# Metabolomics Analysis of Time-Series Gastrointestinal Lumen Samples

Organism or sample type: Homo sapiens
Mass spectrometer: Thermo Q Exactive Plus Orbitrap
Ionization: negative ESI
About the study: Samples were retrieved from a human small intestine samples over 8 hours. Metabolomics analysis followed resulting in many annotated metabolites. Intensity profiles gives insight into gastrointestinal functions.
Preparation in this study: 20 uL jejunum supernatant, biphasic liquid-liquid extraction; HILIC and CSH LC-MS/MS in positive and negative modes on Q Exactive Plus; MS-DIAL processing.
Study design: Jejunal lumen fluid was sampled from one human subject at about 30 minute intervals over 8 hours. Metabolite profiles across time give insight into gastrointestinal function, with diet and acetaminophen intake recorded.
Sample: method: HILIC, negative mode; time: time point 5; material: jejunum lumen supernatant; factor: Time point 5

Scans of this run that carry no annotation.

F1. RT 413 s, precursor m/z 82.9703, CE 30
ProductMz	abundance
60.2008	0.67
66.9576	1.00
68.4256	0.60
78.0485	0.52

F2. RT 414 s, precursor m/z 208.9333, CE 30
ProductMz	abundance
99.0071	0.11
112.9864	0.20
142.9969	1.00
173.0075	0.25

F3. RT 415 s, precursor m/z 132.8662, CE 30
ProductMz	abundance
112.8904	0.01
114.1204	0.01
118.0310	0.01
132.8662	1.00

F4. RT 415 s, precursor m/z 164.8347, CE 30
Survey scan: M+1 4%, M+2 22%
ProductMz	abundance
75.0070	0.01
164.8352	1.00

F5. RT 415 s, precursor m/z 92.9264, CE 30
ProductMz	abundance
61.4077	0.04
82.5810	0.04
92.9264	1.00

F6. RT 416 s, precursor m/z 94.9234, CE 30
ProductMz	abundance
76.9683	0.10
94.9236	1.00

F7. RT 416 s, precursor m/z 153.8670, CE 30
ProductMz	abundance
75.0118	0.01
106.0581	0.01
153.8670	1.00

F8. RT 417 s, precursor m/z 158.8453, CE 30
ProductMz	abundance
56.8833	0.02
67.6674	0.02
115.5468	0.02
129.1569	0.02
158.8451	1.00

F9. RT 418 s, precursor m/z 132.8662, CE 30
ProductMz	abundance
51.3024	0.01
115.0019	0.02
132.8662	1.00

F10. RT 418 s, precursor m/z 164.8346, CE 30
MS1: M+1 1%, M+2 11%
ProductMz	abundance
75.0072	0.01
121.0279	0.03
164.8346	1.00

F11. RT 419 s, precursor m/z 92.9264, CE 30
ProductMz	abundance
56.9971	0.09
92.9263	1.00

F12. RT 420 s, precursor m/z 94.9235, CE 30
ProductMz	abundance
76.9685	0.87
94.9237	1.00

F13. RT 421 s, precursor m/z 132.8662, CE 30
ProductMz	abundance
55.4147	0.02
78.5535	0.02
105.2685	0.02
115.6724	0.02
132.8662	1.00

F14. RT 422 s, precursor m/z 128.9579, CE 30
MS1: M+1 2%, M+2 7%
ProductMz	abundance
67.0171	0.86
71.4033	0.96
78.3808	1.00
101.9551	0.91

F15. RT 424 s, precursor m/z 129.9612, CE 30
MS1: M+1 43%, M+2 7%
ProductMz	abundance
51.1099	0.88
61.1651	1.00
62.4440	0.95

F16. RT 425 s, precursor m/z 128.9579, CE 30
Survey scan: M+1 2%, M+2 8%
ProductMz	abundance
78.4416	0.90
97.1592	0.84
117.7753	1.00
120.3103	0.92
126.8405	0.91

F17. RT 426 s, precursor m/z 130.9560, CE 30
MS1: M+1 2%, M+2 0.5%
ProductMz	abundance
54.9264	0.90
70.6274	0.96
97.6028	1.00
116.7514	0.86

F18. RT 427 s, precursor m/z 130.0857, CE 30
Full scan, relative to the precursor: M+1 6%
ProductMz	abundance
70.6155	0.08
70.6957	0.08
71.0812	0.09
127.1268	0.09
130.0855	1.00

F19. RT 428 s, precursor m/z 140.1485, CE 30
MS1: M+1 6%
ProductMz	abundance
53.6640	0.06
59.5845	0.07
64.2528	0.07
70.8266	0.08
96.8701	0.07
140.1485	1.00

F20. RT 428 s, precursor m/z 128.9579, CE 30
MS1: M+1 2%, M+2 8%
ProductMz	abundance
54.2324	0.88
86.9852	1.00

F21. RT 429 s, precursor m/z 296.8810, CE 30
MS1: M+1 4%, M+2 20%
ProductMz	abundance
64.2050	0.05
75.0895	0.05
77.8659	0.05
97.5096	0.05
128.9579	1.00
159.8694	0.04
199.5229	0.09
199.5412	0.06

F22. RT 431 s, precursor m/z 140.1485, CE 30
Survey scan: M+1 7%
ProductMz	abundance
55.7879	0.18
59.2011	0.17
65.1262	0.19
78.2897	0.18
80.0255	0.18
94.2198	0.23
135.5527	0.23
140.1488	1.00

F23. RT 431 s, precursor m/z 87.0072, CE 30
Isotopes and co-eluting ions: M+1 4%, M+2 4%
ProductMz	abundance
82.3054	0.15
87.0073	1.00

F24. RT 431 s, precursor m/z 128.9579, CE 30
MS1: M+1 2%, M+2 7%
ProductMz	abundance
57.0328	1.00
62.7339	0.62
85.7945	0.66

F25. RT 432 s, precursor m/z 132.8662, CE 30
ProductMz	abundance
54.1159	0.02
63.9096	0.02
64.1896	0.02
132.8661	1.00

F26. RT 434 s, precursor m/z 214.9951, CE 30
ProductMz	abundance
59.0124	0.40
71.0122	0.37
87.0071	1.00
89.0229	0.33
99.0071	0.26
115.0023	0.45
142.9970	0.28
161.0073	0.64

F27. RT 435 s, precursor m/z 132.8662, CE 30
ProductMz	abundance
51.6231	0.02
58.2636	0.01
66.4365	0.02
88.8122	0.02
106.0136	0.02
117.4440	0.01
132.8662	1.00

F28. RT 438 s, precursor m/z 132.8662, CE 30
ProductMz	abundance
64.0694	0.02
80.4948	0.02
90.7670	0.02
132.8662	1.00

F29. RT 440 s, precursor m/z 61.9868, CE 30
ProductMz	abundance
56.0495	0.01
61.9868	1.00

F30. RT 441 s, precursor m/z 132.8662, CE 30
ProductMz	abundance
65.2866	0.02
84.8082	0.02
99.9991	0.03
132.8662	1.00

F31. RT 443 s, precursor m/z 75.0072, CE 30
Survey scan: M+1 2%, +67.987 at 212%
ProductMz	abundance
56.6949	0.05
73.4984	0.05
75.0071	1.00

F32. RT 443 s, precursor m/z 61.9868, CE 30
ProductMz	abundance
61.9868	1.00

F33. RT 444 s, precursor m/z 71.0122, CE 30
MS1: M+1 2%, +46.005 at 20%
ProductMz	abundance
53.4753	0.15
58.0433	0.19
71.0121	1.00

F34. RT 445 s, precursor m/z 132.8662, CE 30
ProductMz	abundance
53.1340	0.02
54.3982	0.02
73.8303	0.02
82.8502	0.02
132.8662	1.00

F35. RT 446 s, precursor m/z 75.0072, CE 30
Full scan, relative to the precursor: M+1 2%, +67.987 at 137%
ProductMz	abundance
67.5163	0.04
75.0071	1.00

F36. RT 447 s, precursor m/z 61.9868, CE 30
ProductMz	abundance
61.9868	1.00

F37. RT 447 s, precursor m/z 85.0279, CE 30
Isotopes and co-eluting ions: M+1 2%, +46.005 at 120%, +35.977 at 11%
ProductMz	abundance
55.7097	1.00
68.1806	0.85
68.2576	0.80
68.5441	0.90
73.7447	0.82

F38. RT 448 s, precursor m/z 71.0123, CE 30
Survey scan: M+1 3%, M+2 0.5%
ProductMz	abundance
50.8955	0.07
50.9481	0.07
54.1694	0.07
71.0123	1.00

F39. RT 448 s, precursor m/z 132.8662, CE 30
ProductMz	abundance
71.0123	0.03
72.3873	0.02
74.8450	0.02
79.5498	0.02
132.8662	1.00

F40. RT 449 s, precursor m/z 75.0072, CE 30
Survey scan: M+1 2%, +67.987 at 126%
ProductMz	abundance
66.4901	0.05
75.0072	1.00

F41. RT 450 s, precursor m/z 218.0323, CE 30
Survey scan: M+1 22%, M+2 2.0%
ProductMz	abundance
68.9315	0.06
72.9915	1.00
100.0025	0.43
152.9271	0.07

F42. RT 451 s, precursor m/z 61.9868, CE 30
ProductMz	abundance
61.9868	1.00

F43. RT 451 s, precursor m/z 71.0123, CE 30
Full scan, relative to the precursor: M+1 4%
ProductMz	abundance
66.4496	0.04
71.0122	1.00

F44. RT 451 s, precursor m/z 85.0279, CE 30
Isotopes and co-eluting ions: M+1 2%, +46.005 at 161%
ProductMz	abundance
55.0174	1.00
57.0328	0.58
57.7066	0.59
81.6640	0.49

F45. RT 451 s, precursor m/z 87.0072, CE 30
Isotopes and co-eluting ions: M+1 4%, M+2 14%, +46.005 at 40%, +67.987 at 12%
ProductMz	abundance
87.0072	1.00

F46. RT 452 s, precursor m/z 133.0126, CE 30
ProductMz	abundance
59.8627	0.11
61.3954	0.12
71.0123	0.20
74.7270	0.11
75.0073	1.00

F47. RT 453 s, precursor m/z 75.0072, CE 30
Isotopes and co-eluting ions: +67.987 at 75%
ProductMz	abundance
58.3540	0.04
61.6579	0.04
70.7766	0.04
71.9919	0.04
72.9916	0.04
75.0072	1.00

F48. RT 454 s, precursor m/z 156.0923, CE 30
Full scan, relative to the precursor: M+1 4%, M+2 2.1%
ProductMz	abundance
50.0134	1.00
96.0190	0.04
104.0636	0.04
156.0925	0.18

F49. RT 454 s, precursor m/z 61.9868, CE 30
ProductMz	abundance
61.9868	1.00

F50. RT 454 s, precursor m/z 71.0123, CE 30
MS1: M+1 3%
ProductMz	abundance
62.0498	0.03
71.0123	1.00

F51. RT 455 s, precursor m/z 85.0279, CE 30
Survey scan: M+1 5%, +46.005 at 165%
ProductMz	abundance
55.0174	1.00
57.0330	0.75
85.0278	0.31

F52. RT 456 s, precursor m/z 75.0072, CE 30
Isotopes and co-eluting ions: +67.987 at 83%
ProductMz	abundance
54.1436	0.04
60.1254	0.03
67.7761	0.04
75.0072	1.00

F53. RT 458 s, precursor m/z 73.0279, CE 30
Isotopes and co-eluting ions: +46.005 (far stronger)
ProductMz	abundance
56.4128	0.76
57.6335	0.81
58.8849	0.86
60.6681	1.00
61.9571	0.74
63.4914	0.81
67.0884	0.87
68.2939	0.72
68.4928	0.87
70.9580	0.80

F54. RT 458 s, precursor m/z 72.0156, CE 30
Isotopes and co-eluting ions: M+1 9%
ProductMz	abundance
66.0938	0.69
72.0158	1.00

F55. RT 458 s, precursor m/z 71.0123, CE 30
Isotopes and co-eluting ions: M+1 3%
ProductMz	abundance
71.0123	1.00

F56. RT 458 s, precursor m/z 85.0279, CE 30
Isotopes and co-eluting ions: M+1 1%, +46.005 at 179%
ProductMz	abundance
55.0173	0.99
57.0329	1.00
85.0279	0.76

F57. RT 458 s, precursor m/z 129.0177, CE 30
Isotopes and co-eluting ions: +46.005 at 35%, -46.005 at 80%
ProductMz	abundance
51.5260	1.00
51.6468	0.72
60.3117	0.72
65.3846	0.71
78.1446	0.77
79.1013	0.79
93.7926	0.87

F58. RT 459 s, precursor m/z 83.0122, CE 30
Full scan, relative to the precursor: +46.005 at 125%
ProductMz	abundance
55.0173	1.00
63.9714	0.37
66.9574	0.45

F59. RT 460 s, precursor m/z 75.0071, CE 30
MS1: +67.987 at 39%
ProductMz	abundance
53.8804	0.03
57.5839	0.03
72.9915	0.06
75.0072	1.00

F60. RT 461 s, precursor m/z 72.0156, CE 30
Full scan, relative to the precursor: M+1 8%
ProductMz	abundance
54.4199	0.60
60.4070	0.66
65.9094	0.62
72.0157	1.00

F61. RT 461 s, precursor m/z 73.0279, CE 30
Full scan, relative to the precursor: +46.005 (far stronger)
ProductMz	abundance
54.0571	0.91
54.7554	1.00

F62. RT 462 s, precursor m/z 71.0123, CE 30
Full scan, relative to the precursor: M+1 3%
ProductMz	abundance
55.4139	0.03
71.0123	1.00

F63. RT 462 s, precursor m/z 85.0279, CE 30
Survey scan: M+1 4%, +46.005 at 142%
ProductMz	abundance
55.0174	0.97
57.0331	1.00
85.0279	0.74

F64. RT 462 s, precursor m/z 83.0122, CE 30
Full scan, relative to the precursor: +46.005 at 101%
ProductMz	abundance
50.7316	0.54
55.0175	1.00
60.8840	0.48
61.3234	0.44
64.0976	0.44

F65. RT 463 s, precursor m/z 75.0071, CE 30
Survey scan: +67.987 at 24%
ProductMz	abundance
65.8971	0.02
66.9544	0.02
72.9915	0.02
75.0071	1.00

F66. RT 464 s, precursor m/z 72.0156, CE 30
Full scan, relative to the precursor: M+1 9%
ProductMz	abundance
54.0629	0.95
62.6666	1.00
65.8085	0.94

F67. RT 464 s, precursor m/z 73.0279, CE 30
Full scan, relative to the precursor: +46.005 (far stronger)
ProductMz	abundance
56.7200	0.87
56.9944	1.00
69.9731	0.93
70.8013	0.96

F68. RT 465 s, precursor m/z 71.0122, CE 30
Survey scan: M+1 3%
ProductMz	abundance
50.7574	0.03
51.3097	0.03
71.0122	1.00

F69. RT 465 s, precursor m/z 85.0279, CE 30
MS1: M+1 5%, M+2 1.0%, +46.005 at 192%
ProductMz	abundance
55.0173	1.00
57.0329	0.67
85.0280	0.23

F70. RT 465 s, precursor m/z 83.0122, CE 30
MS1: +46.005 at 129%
ProductMz	abundance
55.0174	1.00
66.9186	0.24

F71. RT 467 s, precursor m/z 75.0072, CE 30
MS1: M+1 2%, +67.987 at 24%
ProductMz	abundance
72.8920	0.02
72.9914	0.04
75.0072	1.00

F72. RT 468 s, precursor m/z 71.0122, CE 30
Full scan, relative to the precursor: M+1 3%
ProductMz	abundance
50.1050	0.04
50.2889	0.04
71.0122	1.00

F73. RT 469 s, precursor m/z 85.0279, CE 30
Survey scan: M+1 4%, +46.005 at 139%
ProductMz	abundance
55.0174	1.00
56.1402	0.47
57.0330	0.50

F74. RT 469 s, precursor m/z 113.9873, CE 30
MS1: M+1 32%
ProductMz	abundance
64.3772	0.86
64.6342	0.93
73.6632	1.00
83.1173	0.94

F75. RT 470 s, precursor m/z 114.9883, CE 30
ProductMz	abundance
98.9823	1.00

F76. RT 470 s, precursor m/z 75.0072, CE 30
ProductMz	abundance
72.9915	0.06
75.0072	1.00

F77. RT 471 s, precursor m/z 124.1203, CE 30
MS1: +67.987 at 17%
ProductMz	abundance
50.9075	0.11
79.9557	0.15
124.1202	1.00

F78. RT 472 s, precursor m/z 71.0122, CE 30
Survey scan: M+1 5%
ProductMz	abundance
67.3257	0.07
71.0122	1.00

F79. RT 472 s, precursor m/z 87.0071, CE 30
ProductMz	abundance
59.6910	0.10
76.8250	0.10
87.0072	1.00

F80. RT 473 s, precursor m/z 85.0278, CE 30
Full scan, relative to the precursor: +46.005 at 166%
ProductMz	abundance
55.0172	0.93
57.0328	0.81
63.9682	0.66
85.0280	1.00

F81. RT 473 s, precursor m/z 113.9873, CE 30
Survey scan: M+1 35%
ProductMz	abundance
55.6316	0.76
61.7162	0.60
65.5118	0.61
85.2906	0.72
86.0314	1.00
89.6656	0.63
103.6307	0.67

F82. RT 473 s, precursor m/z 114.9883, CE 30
ProductMz	abundance
59.8495	1.00
85.3219	0.90

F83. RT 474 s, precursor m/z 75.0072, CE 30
ProductMz	abundance
62.5316	0.04
72.9914	0.05
75.0072	1.00

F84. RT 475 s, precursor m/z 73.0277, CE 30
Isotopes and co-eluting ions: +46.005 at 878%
ProductMz	abundance
50.4693	0.84
55.0310	0.92
62.8364	1.00

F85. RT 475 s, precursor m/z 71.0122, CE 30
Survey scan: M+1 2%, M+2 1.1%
ProductMz	abundance
52.7444	0.05
60.4024	0.04
71.0122	1.00

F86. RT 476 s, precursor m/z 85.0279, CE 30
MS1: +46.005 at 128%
ProductMz	abundance
55.0174	1.00
62.1699	0.99
64.9441	0.95
67.4217	0.97

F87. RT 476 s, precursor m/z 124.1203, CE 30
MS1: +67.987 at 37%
ProductMz	abundance
54.7911	0.05
64.4827	0.06
83.3536	0.06
94.0287	0.06
109.5398	0.06
124.1202	1.00

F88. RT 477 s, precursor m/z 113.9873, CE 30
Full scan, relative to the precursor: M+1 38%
ProductMz	abundance
84.6692	0.82
92.8327	0.95
99.5288	1.00

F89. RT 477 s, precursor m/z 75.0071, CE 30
ProductMz	abundance
52.3381	0.04
54.3709	0.04
56.4366	0.04
59.1788	0.04
63.4862	0.04
63.7303	0.04
63.8059	0.04
66.8820	0.04
71.9203	0.04
75.0072	1.00

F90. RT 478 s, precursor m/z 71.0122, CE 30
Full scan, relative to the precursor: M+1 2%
ProductMz	abundance
53.4583	0.14
53.4611	0.11
69.2295	0.14
71.0124	1.00

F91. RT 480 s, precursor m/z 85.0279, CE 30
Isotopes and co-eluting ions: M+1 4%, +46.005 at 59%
ProductMz	abundance
55.0174	1.00
57.0330	0.34
65.0811	0.20
85.0277	0.27

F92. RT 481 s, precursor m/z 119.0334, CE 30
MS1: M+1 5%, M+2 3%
ProductMz	abundance
59.0094	0.15
59.0124	1.00
71.0123	0.90
119.0336	0.67

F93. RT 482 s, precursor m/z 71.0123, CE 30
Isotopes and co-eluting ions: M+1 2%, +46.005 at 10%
ProductMz	abundance
59.2756	0.12
65.4279	0.14
71.0123	1.00

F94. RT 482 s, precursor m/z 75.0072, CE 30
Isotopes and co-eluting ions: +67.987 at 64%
ProductMz	abundance
60.5843	0.05
71.1186	0.06
75.0072	1.00

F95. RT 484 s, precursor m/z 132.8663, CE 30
ProductMz	abundance
71.0123	0.03
88.9704	0.03
119.1095	0.03
132.8663	1.00

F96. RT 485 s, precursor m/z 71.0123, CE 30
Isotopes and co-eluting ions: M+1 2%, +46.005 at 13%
ProductMz	abundance
51.7554	0.17
55.8903	0.16
60.7472	0.20
71.0120	1.00

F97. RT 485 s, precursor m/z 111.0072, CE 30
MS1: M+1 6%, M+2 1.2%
ProductMz	abundance
67.0173	0.36
111.0071	1.00

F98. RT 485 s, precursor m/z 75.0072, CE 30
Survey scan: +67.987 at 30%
ProductMz	abundance
68.6760	0.05
75.0071	1.00

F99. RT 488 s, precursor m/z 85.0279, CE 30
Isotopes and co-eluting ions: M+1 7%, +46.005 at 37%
ProductMz	abundance
55.0173	1.00
57.0331	0.73
85.0277	0.79

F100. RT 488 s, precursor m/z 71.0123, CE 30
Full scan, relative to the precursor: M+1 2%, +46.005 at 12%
ProductMz	abundance
60.8291	0.16
71.0123	1.00

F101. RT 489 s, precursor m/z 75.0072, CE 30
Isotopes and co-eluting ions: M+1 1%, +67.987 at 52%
ProductMz	abundance
71.6494	0.05
75.0071	1.00

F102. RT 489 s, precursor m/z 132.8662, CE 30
ProductMz	abundance
102.9033	0.03
115.0023	0.03
132.8663	1.00

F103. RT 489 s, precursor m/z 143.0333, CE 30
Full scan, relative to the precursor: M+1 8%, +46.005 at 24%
ProductMz	abundance
71.0122	0.50
85.0280	0.52
92.2313	0.45
118.1841	0.43
143.0345	1.00

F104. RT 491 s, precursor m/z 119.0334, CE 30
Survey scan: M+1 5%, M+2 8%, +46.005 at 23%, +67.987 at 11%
ProductMz	abundance
71.0120	0.85
75.0073	0.46
119.0335	1.00

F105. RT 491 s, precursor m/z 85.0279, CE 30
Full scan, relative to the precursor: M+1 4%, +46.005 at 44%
ProductMz	abundance
55.0174	1.00
71.6543	0.45
81.8248	0.49
85.0276	0.51

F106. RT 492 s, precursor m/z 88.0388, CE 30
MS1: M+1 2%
ProductMz	abundance
63.9248	0.04
88.0388	1.00

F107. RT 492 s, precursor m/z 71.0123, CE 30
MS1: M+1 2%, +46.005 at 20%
ProductMz	abundance
52.4409	0.08
55.1848	0.10
71.0124	1.00

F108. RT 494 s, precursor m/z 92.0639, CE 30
ProductMz	abundance
58.7634	0.05
65.0130	0.21
92.0639	1.00

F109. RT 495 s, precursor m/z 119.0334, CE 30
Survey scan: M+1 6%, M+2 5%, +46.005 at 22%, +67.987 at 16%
ProductMz	abundance
64.8877	0.40
71.0124	0.73
72.9918	0.53
89.0659	0.41
119.0333	1.00

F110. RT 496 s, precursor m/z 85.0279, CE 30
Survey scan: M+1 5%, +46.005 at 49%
ProductMz	abundance
55.0176	1.00
58.5138	0.91

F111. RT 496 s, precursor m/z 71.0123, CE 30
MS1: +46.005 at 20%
ProductMz	abundance
51.7901	0.14
54.2674	0.16
58.3726	0.14
58.4786	0.17
61.3612	0.14
61.9545	0.16
62.7521	0.15
71.0122	1.00

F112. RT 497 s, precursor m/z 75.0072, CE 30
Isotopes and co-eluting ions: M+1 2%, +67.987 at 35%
ProductMz	abundance
61.4525	0.05
64.0679	0.06
64.2399	0.06
70.8909	0.06
75.0072	1.00

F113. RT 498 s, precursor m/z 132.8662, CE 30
ProductMz	abundance
56.0127	0.03
59.0127	0.03
71.0123	0.05
86.8781	0.03
132.8664	1.00

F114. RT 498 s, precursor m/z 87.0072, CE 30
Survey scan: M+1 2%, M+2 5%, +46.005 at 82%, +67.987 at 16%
ProductMz	abundance
64.2588	0.11
87.0072	1.00

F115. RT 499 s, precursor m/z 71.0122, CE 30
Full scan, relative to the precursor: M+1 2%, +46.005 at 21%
ProductMz	abundance
60.5078	0.14
71.0124	1.00

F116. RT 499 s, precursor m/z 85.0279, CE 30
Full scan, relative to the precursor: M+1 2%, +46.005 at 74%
ProductMz	abundance
50.6496	1.00

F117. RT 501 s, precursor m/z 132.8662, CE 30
ProductMz	abundance
50.8219	0.03
71.0122	0.05
122.1188	0.03
128.2790	0.03
132.8662	1.00

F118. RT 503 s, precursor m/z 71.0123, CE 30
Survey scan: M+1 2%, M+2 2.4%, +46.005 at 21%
ProductMz	abundance
61.4692	0.16
71.0122	1.00
